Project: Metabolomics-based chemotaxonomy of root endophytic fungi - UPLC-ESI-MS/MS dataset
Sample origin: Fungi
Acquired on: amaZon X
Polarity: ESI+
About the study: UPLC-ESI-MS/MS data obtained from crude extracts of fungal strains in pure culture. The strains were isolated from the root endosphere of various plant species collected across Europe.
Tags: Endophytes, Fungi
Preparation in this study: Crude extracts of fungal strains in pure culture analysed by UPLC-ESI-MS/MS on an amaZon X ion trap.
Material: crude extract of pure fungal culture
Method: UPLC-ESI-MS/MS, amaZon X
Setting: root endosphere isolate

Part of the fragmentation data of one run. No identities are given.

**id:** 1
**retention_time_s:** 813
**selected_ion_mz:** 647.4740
m/z, rel. int. (%)
235.0447, 2.6
311.0826, 2.7
313.1161, 2.4
329.1164, 3.0
347.1701, 3.4
385.2192, 10.1
441.2588, 17.3
442.2870, 3.8
460.3877, 2.1
483.2831, 3.9
527.3715, 100.0
528.3743, 29.7
529.3561, 7.6
567.3604, 11.2
568.2887, 2.0
591.3038, 10.2
592.3495, 3.8
601.2620, 4.0
609.4182, 4.9
611.2891, 3.4
628.3019, 2.9
629.2943, 7.2
630.2722, 4.3
645.3304, 7.0
$$$$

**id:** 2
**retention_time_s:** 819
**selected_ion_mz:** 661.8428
m/z, rel. int. (%)
320.3030, 12.2
336.1792, 78.4
349.1661, 16.0
354.1468, 11.7
360.0221, 15.5
364.3655, 13.8
380.2689, 100.0
381.3481, 57.8
405.1608, 17.3
422.3286, 11.6
423.2812, 29.7
448.1469, 15.1
449.2663, 10.6
489.3961, 12.3
495.1660, 10.8
523.1471, 10.4
549.2426, 74.1
550.4177, 11.7
551.3501, 17.4
569.4424, 20.1
588.4652, 30.9
607.2034, 21.3
609.3981, 15.2
614.4067, 11.2
617.4507, 21.2
624.3405, 10.4
625.3408, 38.1
629.5543, 17.9
631.3455, 15.7
641.1469, 11.8
641.4808, 18.4
642.3495, 23.8
643.4311, 18.6
644.3666, 26.3
648.8040, 12.1
651.3754, 12.5
$$$$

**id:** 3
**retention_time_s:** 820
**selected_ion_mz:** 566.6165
m/z, rel. int. (%)
193.0540, 4.3
233.0321, 4.3
241.9905, 6.2
248.9905, 5.0
297.1104, 8.0
312.6790, 4.1
313.1104, 9.7
337.2100, 4.5
341.3020, 88.6
342.2706, 19.6
345.1965, 10.0
385.7085, 19.4
387.1997, 100.0
387.6697, 42.4
388.1946, 39.7
389.1552, 4.9
397.0933, 4.9
415.1585, 4.2
419.1475, 4.3
422.4282, 6.8
443.0844, 6.5
466.4162, 4.5
486.8030, 5.6
494.2766, 4.5
498.3548, 5.8
509.2449, 6.9
511.0606, 6.9
517.9912, 4.8
520.2717, 4.4
521.2845, 9.3
522.3619, 4.9
547.3715, 6.9
548.2755, 5.2
548.4517, 5.2
550.4248, 7.3
551.3024, 24.6
$$$$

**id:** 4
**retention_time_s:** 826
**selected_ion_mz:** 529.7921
m/z, rel. int. (%)
167.1155, 46.4
192.1773, 11.9
217.0538, 12.7
240.9323, 17.2
248.9595, 29.9
261.1266, 34.5
272.1781, 56.7
273.9289, 48.8
291.1154, 18.9
305.1153, 18.0
318.0841, 25.2
339.0847, 16.6
343.1468, 34.0
344.2091, 41.3
355.2092, 61.3
370.2728, 10.1
370.8017, 11.1
373.1786, 30.3
385.1454, 11.2
396.1779, 54.3
418.2487, 24.6
426.0968, 28.7
427.1470, 41.9
428.9917, 54.0
435.2969, 22.5
447.3028, 36.5
452.3022, 10.6
458.3965, 23.6
464.2222, 100.0
484.1956, 87.6
485.4921, 38.3
486.8340, 19.5
509.5222, 43.2
511.0529, 31.1
511.3911, 73.6
522.2095, 85.5
$$$$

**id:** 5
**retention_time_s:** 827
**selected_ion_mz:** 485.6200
m/z, rel. int. (%)
159.0193, 11.6
197.0089, 14.8
203.1004, 21.1
204.1059, 15.5
244.0850, 7.8
244.9769, 9.6
255.1197, 100.0
259.2093, 9.9
268.9906, 7.7
281.2127, 8.0
283.1133, 10.0
380.1570, 27.6
381.1660, 7.2
384.3312, 18.8
394.2418, 7.2
407.3630, 8.5
409.4613, 11.7
423.3579, 10.0
428.3344, 10.1
429.2100, 8.7
436.3659, 7.8
439.3257, 14.3
440.3657, 8.2
441.3069, 10.7
463.2823, 22.0
464.4099, 29.6
465.2581, 24.6
465.5334, 13.3
466.3438, 41.7
467.3580, 17.6
468.2691, 20.3
480.3419, 8.5
480.5812, 10.7
481.3334, 75.5
482.4222, 17.1
483.3099, 23.9
$$$$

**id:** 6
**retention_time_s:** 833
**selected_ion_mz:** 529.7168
m/z, rel. int. (%)
184.0843, 15.2
203.0887, 24.8
221.0843, 15.9
320.0376, 29.9
337.2209, 25.1
343.1479, 19.3
345.1351, 18.3
349.1785, 15.9
354.3058, 24.0
360.1850, 19.8
360.3657, 25.6
376.2406, 16.0
384.3031, 15.9
395.3023, 15.1
419.3372, 16.4
427.2995, 18.7
429.2857, 53.5
437.3928, 20.1
457.2650, 18.3
471.2323, 16.8
478.3879, 22.1
482.9491, 16.8
483.2049, 41.6
484.1357, 40.6
485.0887, 17.9
485.3084, 38.0
486.3452, 26.6
493.2522, 20.5
500.3253, 20.7
501.3487, 21.0
508.3189, 27.8
510.3494, 100.0
511.2746, 83.4
512.3796, 77.1
513.3875, 21.7
520.8033, 19.9
$$$$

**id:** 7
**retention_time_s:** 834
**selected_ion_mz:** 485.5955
m/z, rel. int. (%)
138.0530, 9.1
176.1868, 10.1
228.2084, 10.3
251.7717, 10.8
255.1168, 34.6
256.1847, 9.0
292.1779, 9.5
313.2780, 47.4
314.2475, 27.7
315.2621, 19.3
329.9818, 8.6
342.0822, 10.9
348.3128, 8.6
356.9662, 9.4
369.0507, 9.5
380.1319, 9.8
394.4004, 11.6
395.3031, 8.6
396.4271, 10.2
401.1158, 11.4
424.3393, 8.8
438.3036, 10.7
439.3500, 15.0
440.2953, 24.9
441.2750, 12.5
443.2838, 10.7
448.3434, 11.1
452.6804, 11.3
454.2950, 8.9
465.7994, 8.9
466.3596, 100.0
467.3040, 56.1
467.3997, 11.9
468.3442, 34.6
469.3056, 15.3
476.2798, 12.7
$$$$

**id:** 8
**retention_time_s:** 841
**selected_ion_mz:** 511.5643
m/z, rel. int. (%)
196.9909, 23.1
215.0994, 17.2
250.3053, 45.6
255.1297, 100.0
256.2119, 25.4
281.0844, 24.2
283.2352, 18.3
286.2254, 17.8
290.3031, 20.7
293.2087, 16.9
305.1180, 17.6
327.1122, 37.0
339.1126, 22.4
357.1341, 21.8
368.2321, 17.4
371.2399, 19.5
374.1543, 24.6
386.2698, 23.9
395.1778, 17.9
434.3904, 26.1
451.3936, 20.4
453.3379, 42.4
461.1792, 56.7
464.2879, 32.5
465.1849, 18.7
467.4145, 30.6
477.3596, 51.0
477.5143, 28.0
481.2612, 46.3
491.5065, 41.0
492.0355, 20.9
492.3868, 60.0
493.0595, 19.0
493.2566, 43.6
494.3564, 66.1
509.2745, 24.0
$$$$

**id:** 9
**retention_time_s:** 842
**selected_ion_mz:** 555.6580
m/z, rel. int. (%)
202.0532, 13.5
270.1530, 16.4
283.3039, 12.2
284.1469, 10.0
300.0657, 10.6
303.0709, 10.5
311.2128, 20.2
311.3766, 13.3
324.3905, 15.9
327.1202, 11.9
332.3067, 9.9
367.2496, 10.0
371.1750, 11.9
424.3937, 11.1
428.8365, 10.4
457.2499, 19.4
459.2552, 13.8
465.4251, 15.0
465.9305, 19.3
477.4427, 11.7
489.3014, 10.1
494.2379, 10.1
499.3126, 14.5
510.1357, 12.0
512.3524, 11.7
519.3796, 13.1
520.6085, 22.0
521.5175, 25.9
525.0437, 64.8
526.0220, 29.0
535.5212, 22.4
536.3330, 55.6
537.4505, 45.8
538.3798, 40.9
538.7216, 13.7
539.0299, 100.0
$$$$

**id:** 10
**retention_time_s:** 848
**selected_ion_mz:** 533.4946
m/z, rel. int. (%)
303.2124, 4.5
315.2173, 2.5
316.2001, 3.0
328.2834, 2.1
329.2358, 2.5
345.2188, 5.4
371.2425, 17.0
372.2715, 59.1
373.2491, 20.9
374.2450, 4.2
389.2638, 3.8
414.3408, 2.6
415.2731, 25.4
416.2707, 6.9
429.3137, 6.6
431.3011, 100.0
432.2851, 17.3
473.2628, 2.0
475.2541, 10.9
$$$$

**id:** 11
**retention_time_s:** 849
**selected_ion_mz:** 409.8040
m/z, rel. int. (%)
133.1123, 17.3
173.1154, 35.8
174.0645, 13.3
187.1483, 16.6
191.1635, 20.8
195.0518, 14.7
203.1317, 17.1
213.1400, 14.3
217.1018, 32.2
223.0258, 17.9
243.0894, 24.2
251.2059, 17.5
267.1173, 21.4
269.1938, 22.1
270.1572, 37.3
271.1156, 20.9
281.9948, 13.9
283.1745, 36.3
285.1296, 89.3
286.1202, 25.2
289.1104, 19.0
292.0532, 12.3
293.1059, 18.8
297.1154, 20.2
299.1054, 13.1
311.2893, 14.9
312.2704, 15.3
325.1030, 24.4
337.2509, 17.3
338.2536, 16.9
339.1811, 45.9
340.2183, 22.8
363.1766, 24.4
390.1959, 21.2
391.2679, 80.9
392.3461, 100.0
$$$$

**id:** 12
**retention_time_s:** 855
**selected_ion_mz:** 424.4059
m/z, rel. int. (%)
296.3120, 7.6
297.3302, 3.1
338.2906, 2.9
350.3476, 14.1
351.4101, 3.3
360.3505, 4.5
388.4256, 2.7
396.3800, 6.1
406.3589, 100.0
407.3781, 27.6
408.3846, 3.5
$$$$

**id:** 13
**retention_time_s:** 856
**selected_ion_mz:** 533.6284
m/z, rel. int. (%)
195.0352, 33.0
251.0158, 16.7
255.0685, 12.9
256.2853, 11.2
275.0653, 9.9
305.1725, 10.8
319.1478, 8.3
327.2199, 10.8
330.3727, 7.6
339.2220, 8.8
345.1165, 11.5
345.2968, 10.9
371.2029, 19.4
372.2587, 54.3
373.2638, 35.2
374.3075, 14.1
389.2882, 9.6
415.2422, 25.3
415.4193, 14.5
416.2712, 13.6
431.2666, 100.0
432.2984, 38.6
445.2499, 8.5
465.2909, 21.6
474.2990, 8.2
475.2467, 15.2
476.2794, 7.6
488.3649, 14.9
489.1671, 20.6
493.3028, 25.1
497.3975, 9.0
514.1860, 11.3
514.6981, 16.4
515.1456, 9.5
516.4683, 29.0
525.2405, 12.3
$$$$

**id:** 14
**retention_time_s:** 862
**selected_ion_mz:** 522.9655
m/z, rel. int. (%)
268.2459, 3.9
270.3222, 100.0
279.9595, 2.2
298.3371, 94.1
299.2961, 21.1
300.3737, 2.8
430.3350, 2.3
503.4387, 2.6
$$$$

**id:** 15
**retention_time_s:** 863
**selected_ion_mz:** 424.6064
m/z, rel. int. (%)
128.0911, 2.5
296.3296, 8.7
350.3651, 17.7
351.3133, 4.3
360.4223, 4.2
378.4258, 2.1
388.3279, 2.9
389.3297, 2.1
396.3396, 6.8
397.3835, 2.4
406.3452, 100.0
407.3724, 27.1
408.3679, 4.3
$$$$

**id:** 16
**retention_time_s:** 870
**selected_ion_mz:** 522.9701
m/z, rel. int. (%)
213.0143, 6.5
219.1156, 4.4
239.0499, 6.3
240.2097, 4.4
255.2036, 11.5
269.3076, 4.3
270.3285, 100.0
296.3561, 22.3
297.1211, 6.1
297.3320, 7.9
300.3108, 6.5
307.1856, 4.4
379.2216, 8.8
391.1679, 9.2
393.3277, 5.2
394.2342, 5.1
407.3291, 12.6
421.3132, 6.7
430.3034, 4.6
433.2632, 6.2
465.3419, 34.1
467.3246, 12.7
468.3031, 5.7
474.5121, 6.0
475.2328, 10.2
477.2087, 10.2
479.1959, 7.8
480.3210, 6.7
482.2496, 8.2
488.3961, 10.0
491.2981, 5.5
491.5401, 6.0
503.3405, 11.7
505.4401, 6.2
506.2785, 6.2
506.4708, 7.3
$$$$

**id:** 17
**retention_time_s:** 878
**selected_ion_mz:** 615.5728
m/z, rel. int. (%)
181.0771, 4.5
195.0941, 20.4
200.9722, 2.7
277.2381, 3.0
308.2163, 3.0
321.3219, 4.0
331.2045, 4.2
333.1064, 5.0
335.2112, 100.0
336.1650, 14.0
357.0614, 3.7
371.2057, 2.7
378.1196, 3.1
384.2573, 4.2
395.1187, 2.9
415.1973, 2.7
457.9905, 4.5
482.1825, 2.7
513.3123, 2.9
531.1790, 4.1
540.3881, 3.5
557.3629, 80.4
558.3846, 31.7
559.4638, 7.4
577.3101, 3.2
579.3527, 8.1
580.3519, 2.7
592.6782, 2.7
595.3232, 3.9
596.5032, 31.7
597.4247, 5.5
598.3870, 4.3
599.4460, 4.4
611.3401, 4.5
613.3753, 12.5
613.6189, 2.8
$$$$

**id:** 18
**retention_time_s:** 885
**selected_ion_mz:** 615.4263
m/z, rel. int. (%)
195.0520, 15.6
297.2057, 9.0
309.1332, 7.4
313.2001, 42.4
317.1152, 7.4
321.2610, 10.4
329.1660, 12.0
331.2038, 11.8
333.1833, 43.6
334.3113, 10.7
335.1601, 52.2
336.2193, 13.2
354.3396, 20.1
357.0933, 8.8
371.2549, 100.0
372.1808, 10.8
374.3524, 9.5
393.2650, 21.9
545.2570, 8.9
553.3840, 16.3
555.3141, 10.0
556.2969, 7.5
557.3905, 26.0
571.4268, 8.7
577.2767, 10.9
578.3364, 9.5
579.3615, 11.7
580.3292, 7.5
581.2676, 9.2
583.2778, 10.7
595.3721, 24.9
596.4146, 28.4
597.2308, 16.3
598.2487, 16.0
611.3340, 19.3
613.3778, 53.1
$$$$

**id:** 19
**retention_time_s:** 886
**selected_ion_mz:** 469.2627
m/z, rel. int. (%)
197.1094, 89.6
199.0446, 9.9
270.2328, 41.0
283.2099, 11.2
300.2301, 8.0
313.2580, 7.7
326.0796, 6.9
327.7171, 10.2
328.1460, 9.6
329.2063, 7.7
339.0563, 11.2
339.2699, 9.5
353.2382, 9.1
355.0294, 10.5
359.2270, 9.0
369.2358, 12.0
379.0851, 8.5
380.4122, 9.1
384.3248, 10.1
392.2032, 10.8
393.2952, 7.8
405.2733, 8.4
409.3907, 6.9
411.2891, 7.7
413.2104, 9.7
420.1839, 7.1
426.3087, 9.4
433.3056, 7.2
440.2850, 7.7
446.3730, 8.2
449.2790, 18.3
450.4191, 83.4
451.3056, 33.1
452.4134, 25.7
453.3556, 6.8
467.2349, 100.0
$$$$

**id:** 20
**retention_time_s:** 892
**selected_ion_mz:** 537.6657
m/z, rel. int. (%)
197.1242, 19.5
198.0079, 4.2
213.0797, 11.0
214.0190, 3.1
255.1377, 100.0
256.1060, 9.7
261.1469, 2.2
468.0361, 3.3
491.2405, 5.1
491.5590, 2.5
492.5797, 2.0
$$$$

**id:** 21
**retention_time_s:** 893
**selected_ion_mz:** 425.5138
m/z, rel. int. (%)
136.9280, 27.0
146.1376, 11.6
155.0530, 8.9
159.0845, 8.9
164.2082, 16.4
177.1150, 8.2
226.1556, 21.7
226.2684, 11.7
239.0844, 19.5
244.1779, 10.3
255.2448, 8.7
257.2404, 23.4
268.0186, 25.7
285.8344, 7.7
296.1227, 14.6
297.9906, 18.3
310.0219, 15.2
311.9908, 14.3
324.3292, 28.5
324.9910, 9.5
338.2407, 22.8
339.2659, 15.9
341.3031, 9.6
349.0845, 12.0
366.3657, 15.6
369.4008, 17.9
389.4281, 12.6
397.1865, 8.5
406.2556, 96.4
406.4330, 44.8
407.1559, 100.0
407.4271, 34.9
407.9034, 28.2
408.2779, 71.3
408.3998, 22.1
409.4591, 9.5
$$$$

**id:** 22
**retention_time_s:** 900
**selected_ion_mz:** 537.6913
m/z, rel. int. (%)
197.0617, 11.2
213.0840, 12.1
255.1197, 100.0
256.1209, 11.3
297.0631, 2.2
479.3062, 5.4
497.2317, 5.4
508.3969, 2.1
520.4272, 2.1
$$$$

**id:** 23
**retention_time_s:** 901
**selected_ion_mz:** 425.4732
m/z, rel. int. (%)
126.1114, 7.0
184.1471, 6.8
199.9888, 14.8
203.0802, 8.3
227.1890, 8.1
244.2337, 13.3
256.1028, 8.6
266.1048, 7.7
268.1878, 13.6
294.1396, 12.5
296.2030, 13.8
301.0481, 7.6
307.3782, 6.7
310.1852, 6.8
312.1942, 14.7
336.0219, 7.6
338.2613, 11.8
340.2979, 6.8
352.2230, 8.4
365.2713, 29.0
366.3667, 8.0
367.3073, 8.1
378.2683, 7.0
379.3077, 13.8
380.3734, 26.4
382.2532, 7.9
391.2718, 6.7
394.1595, 12.1
396.3298, 17.8
397.3651, 8.6
405.3917, 32.1
406.3149, 100.0
407.0153, 6.7
407.2947, 51.1
408.3109, 47.5
409.4209, 11.0
$$$$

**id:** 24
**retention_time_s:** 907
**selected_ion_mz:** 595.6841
m/z, rel. int. (%)
213.0614, 2.7
255.1273, 26.4
256.1310, 8.5
271.1069, 22.0
272.1836, 3.9
273.1165, 2.6
313.1595, 100.0
314.1719, 14.1
$$$$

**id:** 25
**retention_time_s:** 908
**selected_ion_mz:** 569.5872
m/z, rel. int. (%)
213.0982, 9.4
255.1147, 38.9
256.1052, 3.6
271.1433, 19.8
272.1627, 3.0
313.1516, 100.0
314.2047, 18.2
485.0218, 2.1
487.2449, 2.3
495.2643, 4.5
497.2752, 2.9
535.2961, 5.5
551.2715, 3.3
552.3610, 2.2
$$$$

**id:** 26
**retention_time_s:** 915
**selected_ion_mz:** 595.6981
m/z, rel. int. (%)
213.0574, 2.8
255.1100, 25.2
256.1002, 3.1
271.0940, 17.9
313.1510, 100.0
314.1270, 15.4
315.1631, 2.3
506.3093, 2.0
$$$$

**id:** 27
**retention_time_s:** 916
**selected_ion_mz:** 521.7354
m/z, rel. int. (%)
200.0435, 3.7
238.2396, 2.3
239.0691, 57.3
239.9181, 2.8
240.0908, 3.2
241.1780, 2.7
257.2096, 3.4
264.0783, 2.4
270.3045, 2.7
295.1179, 3.0
296.3353, 4.1
297.1156, 2.5
307.0536, 2.3
315.2328, 2.2
368.9971, 2.1
380.2184, 4.8
381.3568, 4.0
405.2912, 6.1
421.0844, 2.2
423.2720, 2.5
438.1181, 2.2
457.2451, 2.7
461.3367, 100.0
462.3771, 33.6
463.2776, 6.6
477.3689, 2.9
479.4798, 3.0
480.4281, 3.8
481.3313, 2.3
488.3342, 2.9
494.3695, 2.9
503.2032, 11.1
504.2123, 5.8
504.4883, 5.0
505.2567, 5.2
512.8344, 3.1
$$$$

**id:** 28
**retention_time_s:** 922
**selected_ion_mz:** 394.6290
m/z, rel. int. (%)
134.0836, 100.0
135.1284, 13.3
211.1696, 3.8
252.1369, 4.1
282.1978, 5.5
283.2239, 2.9
308.2096, 4.7
309.1524, 2.6
322.2221, 25.4
323.2195, 44.4
324.2163, 9.0
$$$$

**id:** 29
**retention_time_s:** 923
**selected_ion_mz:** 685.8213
m/z, rel. int. (%)
214.0843, 9.7
311.1468, 9.0
338.1785, 13.5
339.1468, 13.0
358.3344, 7.7
393.2403, 7.3
405.2626, 25.4
415.1787, 9.3
435.0259, 10.0
444.2578, 16.1
481.4597, 9.2
511.0533, 9.8
525.3344, 12.9
531.2111, 13.2
544.8656, 7.4
549.2109, 23.6
556.3969, 11.8
596.2405, 7.9
612.2470, 8.2
622.0846, 15.5
626.3361, 14.3
629.2797, 7.5
637.6780, 17.6
640.2521, 100.0
641.0871, 18.9
643.2960, 9.2
649.4974, 19.2
651.4695, 22.6
658.4290, 34.5
660.9281, 8.9
664.1793, 7.4
665.2692, 8.7
667.0850, 9.3
681.1712, 22.2
681.4623, 9.1
683.7728, 19.1
$$$$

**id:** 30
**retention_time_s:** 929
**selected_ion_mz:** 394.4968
m/z, rel. int. (%)
134.0875, 27.4
135.0700, 5.9
143.0234, 3.0
155.0506, 2.4
171.0618, 4.5
181.0488, 3.7
185.1758, 3.6
195.1078, 3.3
199.0928, 6.4
200.0744, 4.3
209.1302, 3.0
211.1024, 4.8
213.1203, 4.1
215.1076, 3.1
227.1890, 3.0
237.0928, 2.3
240.1156, 2.4
249.1626, 6.1
251.1686, 7.4
254.1035, 2.5
265.1243, 3.4
267.1553, 25.4
268.1619, 100.0
269.1952, 39.3
270.1383, 6.0
281.1653, 2.7
283.2026, 8.0
297.1536, 2.6
309.2128, 6.1
310.1970, 3.2
311.1342, 3.1
322.1986, 11.4
323.1939, 16.8
324.2714, 4.5
335.2448, 15.1
375.2529, 4.6
$$$$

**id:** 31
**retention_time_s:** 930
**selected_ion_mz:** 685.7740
m/z, rel. int. (%)
215.1779, 21.9
275.0882, 49.0
320.2716, 21.9
353.3033, 21.4
363.1817, 24.6
380.4593, 19.3
427.1696, 50.7
429.3969, 30.1
442.3703, 21.8
443.3381, 28.9
444.3401, 49.5
519.3347, 29.4
527.2405, 40.7
537.2128, 30.2
537.7721, 30.4
553.2718, 32.9
558.2407, 26.3
561.2719, 75.9
569.3668, 23.1
595.0846, 66.6
598.9906, 35.1
611.3361, 32.8
615.4784, 19.7
629.0223, 35.6
639.3761, 28.2
640.3924, 93.9
640.7824, 22.1
641.1198, 48.2
642.1783, 23.6
644.4014, 34.9
650.5402, 29.9
666.3367, 100.0
669.0849, 36.4
669.4891, 41.5
682.7905, 26.6
683.4099, 41.4
$$$$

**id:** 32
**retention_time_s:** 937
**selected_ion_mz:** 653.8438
m/z, rel. int. (%)
271.1502, 15.5
313.1604, 32.1
314.1621, 7.1
317.1614, 12.7
318.1313, 2.0
329.1746, 23.6
330.1646, 3.5
371.2155, 100.0
372.1768, 14.0
373.1309, 4.0
$$$$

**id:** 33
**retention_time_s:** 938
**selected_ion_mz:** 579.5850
m/z, rel. int. (%)
200.0221, 2.3
237.0784, 2.9
239.1025, 6.2
255.1525, 5.3
297.1171, 40.4
298.1359, 7.2
461.3003, 12.6
462.3101, 3.9
462.5114, 2.0
477.4197, 3.8
519.4034, 100.0
520.3992, 30.0
521.3586, 5.8
533.2954, 4.2
549.1135, 3.6
562.3032, 2.6
$$$$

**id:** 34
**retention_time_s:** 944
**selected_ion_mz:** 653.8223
m/z, rel. int. (%)
271.1574, 6.8
313.1535, 37.4
314.1512, 4.5
317.1838, 29.9
318.2052, 10.0
319.1810, 2.3
329.1882, 26.7
330.1386, 2.4
331.1935, 3.2
371.1880, 100.0
372.1848, 16.6
373.2400, 14.4
407.1982, 2.5
479.2954, 2.3
512.3491, 2.0
582.4418, 4.9
615.4069, 2.7
619.4642, 3.2
$$$$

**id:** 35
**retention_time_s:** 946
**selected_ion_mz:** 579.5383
m/z, rel. int. (%)
253.0721, 3.1
255.1017, 4.2
283.1486, 3.4
297.0641, 35.9
297.2715, 4.2
298.0929, 7.0
305.1045, 3.6
375.1815, 3.1
405.0662, 4.2
407.3168, 3.4
422.3712, 3.2
425.0763, 3.0
461.2636, 9.1
462.3053, 4.6
477.3388, 5.8
506.5155, 3.7
519.3869, 100.0
520.3848, 34.9
521.3148, 6.4
533.2184, 19.7
534.1616, 9.6
534.5117, 3.9
535.2988, 3.8
543.2918, 3.8
547.3721, 5.6
548.0077, 17.6
548.4810, 3.9
548.9415, 10.1
550.2656, 3.5
559.4081, 6.0
560.3594, 25.2
561.3029, 12.2
562.3396, 15.8
563.3015, 8.3
570.1549, 3.0
577.4044, 5.9
$$$$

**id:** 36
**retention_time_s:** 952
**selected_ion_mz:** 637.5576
m/z, rel. int. (%)
237.1303, 3.3
255.0872, 2.2
295.1402, 13.1
297.1409, 13.7
313.1564, 4.9
355.1805, 49.0
356.1664, 8.6
519.3680, 16.9
519.5533, 4.0
520.3954, 11.7
521.3433, 3.4
535.3340, 4.0
536.3790, 2.1
577.4035, 100.0
578.4324, 33.9
579.3668, 7.6
595.4102, 2.1
603.3887, 2.2
621.3373, 2.5
$$$$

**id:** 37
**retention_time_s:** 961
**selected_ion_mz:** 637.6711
m/z, rel. int. (%)
237.1458, 4.8
255.0178, 2.0
295.1575, 8.6
297.1631, 12.7
298.0806, 3.3
311.3432, 2.0
313.1829, 4.3
355.1872, 45.6
356.1593, 8.5
519.4044, 19.7
520.4313, 6.5
535.4042, 5.4
577.4232, 100.0
578.3732, 31.7
579.3562, 10.1
592.3171, 2.2
595.3740, 2.8
618.4657, 2.7
621.2487, 5.8
635.5761, 5.7
$$$$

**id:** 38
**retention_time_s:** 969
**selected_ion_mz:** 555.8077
m/z, rel. int. (%)
237.1608, 2.8
273.0674, 2.2
461.3344, 22.6
462.3617, 8.7
519.3806, 100.0
520.3743, 30.0
521.4409, 5.1
$$$$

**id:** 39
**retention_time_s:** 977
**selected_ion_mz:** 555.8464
m/z, rel. int. (%)
237.1080, 3.3
273.0700, 4.8
323.2450, 2.2
461.3760, 24.4
462.4021, 4.7
519.3717, 100.0
520.3730, 24.8
521.3927, 3.9
536.3928, 2.0
$$$$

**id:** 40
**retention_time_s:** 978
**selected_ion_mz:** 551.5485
m/z, rel. int. (%)
166.0263, 4.2
184.0235, 4.3
192.9597, 4.4
194.9710, 4.8
222.0532, 4.0
225.0429, 5.2
228.0655, 4.7
237.1821, 11.1
240.0590, 4.8
250.9620, 4.8
253.0838, 17.5
254.0053, 5.3
255.9669, 4.5
257.0818, 5.0
272.0218, 6.2
287.1253, 6.0
289.1157, 4.1
295.1770, 45.2
296.1712, 13.3
298.2823, 4.2
323.2833, 43.2
324.2237, 7.6
344.2089, 7.7
425.1905, 4.4
465.2545, 14.7
477.3849, 6.0
509.3492, 100.0
510.3518, 22.9
511.3031, 4.7
531.3660, 6.7
532.3837, 18.2
532.8976, 12.4
533.2469, 53.6
534.2408, 20.4
534.4336, 10.9
535.2735, 6.6
$$$$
